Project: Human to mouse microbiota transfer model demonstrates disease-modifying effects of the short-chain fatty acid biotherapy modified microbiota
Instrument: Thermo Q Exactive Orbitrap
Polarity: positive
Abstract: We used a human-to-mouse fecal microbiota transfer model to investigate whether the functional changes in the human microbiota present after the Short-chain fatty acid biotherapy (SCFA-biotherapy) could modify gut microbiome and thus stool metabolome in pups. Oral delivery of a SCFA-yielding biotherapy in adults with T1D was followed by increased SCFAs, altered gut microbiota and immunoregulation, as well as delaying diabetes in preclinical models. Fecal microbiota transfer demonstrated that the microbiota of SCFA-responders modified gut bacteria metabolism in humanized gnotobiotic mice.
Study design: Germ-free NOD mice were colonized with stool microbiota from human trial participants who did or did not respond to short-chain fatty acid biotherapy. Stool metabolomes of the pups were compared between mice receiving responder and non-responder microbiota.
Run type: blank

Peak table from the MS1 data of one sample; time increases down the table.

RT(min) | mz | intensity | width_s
26.76 | 125.987 | 9.4e4 | 60
26.78 | 251.055 | 8.5e4 | 60
26.81 | 212.112 | 4.1e5 | 7
26.81 | 212.135 | 3.9e5 | 17
26.82 | 212.015 | 1.6e5 | 13
26.91 | 236.898 | 3.1e5 | 423
26.94 | 362.824 | 8.3e4 | 85
26.95 | 88.076 | 1.9e5 | 20
26.99 | 212.175 | 1.8e5 | 11
26.99 | 252.048 | 1.0e5 | 27
27.03 | 99.971 | 2.6e5 | 117
27.05 | 289.096 | 3.3e5 | 239
27.05 | 310.076 | 3.0e5 | 7
27.07 | 193.095 | 3.6e5 | 8
27.07 | 89.071 | 2.4e5 | 40
27.07 | 290.090 | 2.0e5 | 10
27.07 | 166.051 | 1.6e5 | 13
27.07 | 156.077 | 1.3e5 | 17
27.07 | 145.050 | 1.1e5 | 9
27.08 | 212.929 | 2.2e5 | 8
27.08 | 117.981 | 1.2e5 | 16
27.08 | 209.069 | 1.2e5 | 8
27.08 | 127.039 | 1.2e5 | 86
27.08 | 326.233 | 9.7e4 | 7
27.08 | 270.083 | 8.9e4 | 7
27.10 | 244.191 | 3.6e5 | 9
27.10 | 261.122 | 1.8e5 | 12
27.10 | 142.098 | 1.7e5 | 7
27.10 | 333.167 | 9.9e4 | 6
27.10 | 204.036 | 8.8e4 | 6
27.10 | 398.254 | 8.8e4 | 5
27.11 | 143.030 | 4.4e5 | 118
27.11 | 295.191 | 4.4e5 | 8
27.11 | 159.008 | 3.0e5 | 134
27.11 | 168.070 | 2.5e5 | 60
27.11 | 309.167 | 2.4e5 | 10
27.11 | 145.134 | 2.4e5 | 10
27.11 | 140.082 | 2.3e5 | 11
27.11 | 197.954 | 2.3e5 | 7
27.11 | 124.087 | 2.3e5 | 8
27.11 | 198.952 | 2.0e5 | 7
27.11 | 246.207 | 2.0e5 | 7
27.11 | 168.999 | 1.8e5 | 9
27.11 | 111.092 | 1.6e5 | 8
27.11 | 125.108 | 1.5e5 | 9
27.11 | 332.186 | 1.4e5 | 9
27.11 | 186.124 | 1.4e5 | 9
27.11 | 328.212 | 1.2e5 | 8
27.11 | 116.082 | 1.2e5 | 11
27.11 | 175.112 | 1.1e5 | 9
27.11 | 168.030 | 1.0e5 | 6
27.11 | 264.160 | 1.0e5 | 12
27.11 | 428.254 | 8.9e4 | 7
27.11 | 258.207 | 8.4e4 | 5
27.13 | 128.118 | 3.3e5 | 9
27.13 | 125.020 | 3.2e5 | 130
27.13 | 281.129 | 2.8e5 | 7
27.13 | 167.035 | 2.7e5 | 7
27.13 | 352.909 | 2.4e5 | 7
27.13 | 98.071 | 1.9e5 | 12
27.13 | 311.186 | 1.8e5 | 10
27.13 | 230.175 | 1.8e5 | 9
27.13 | 87.092 | 1.7e5 | 7
27.13 | 269.212 | 1.7e5 | 8
27.13 | 350.268 | 1.6e5 | 11
27.13 | 121.040 | 1.6e5 | 9
27.13 | 114.066 | 1.6e5 | 11
27.13 | 465.206 | 1.5e5 | 6
27.13 | 297.243 | 1.5e5 | 14
27.13 | 276.929 | 1.4e5 | 7
27.13 | 133.097 | 1.2e5 | 12
27.13 | 243.196 | 1.2e5 | 8
27.13 | 152.071 | 1.2e5 | 12
27.13 | 348.218 | 9.1e4 | 9
27.13 | 190.050 | 8.8e4 | 5
27.14 | 290.906 | 3.4e5 | 9
27.14 | 191.999 | 2.9e5 | 5
27.14 | 275.932 | 2.4e5 | 7
27.14 | 136.022 | 2.1e5 | 27
27.14 | 143.118 | 1.4e5 | 7
27.14 | 183.041 | 1.3e5 | 8
27.14 | 159.113 | 1.2e5 | 8
27.14 | 140.071 | 1.1e5 | 12
27.14 | 134.081 | 9.0e4 | 20
27.16 | 190.144 | 3.1e5 | 25
27.16 | 85.076 | 2.8e5 | 13
27.16 | 486.020 | 2.3e5 | 5
27.16 | 102.055 | 2.2e5 | 26
27.16 | 182.082 | 2.0e5 | 9
27.16 | 294.182 | 1.5e5 | 10
27.16 | 270.976 | 1.3e5 | 5
27.16 | 195.066 | 1.2e5 | 23
27.16 | 139.098 | 1.1e5 | 6
27.17 | 318.939 | 4.1e5 | 10
27.17 | 312.987 | 2.0e5 | 10
27.17 | 177.092 | 1.6e5 | 8
27.17 | 130.098 | 1.4e5 | 8
27.17 | 129.066 | 1.4e5 | 13
27.17 | 103.095 | 1.1e5 | 9
27.17 | 164.092 | 1.1e5 | 12
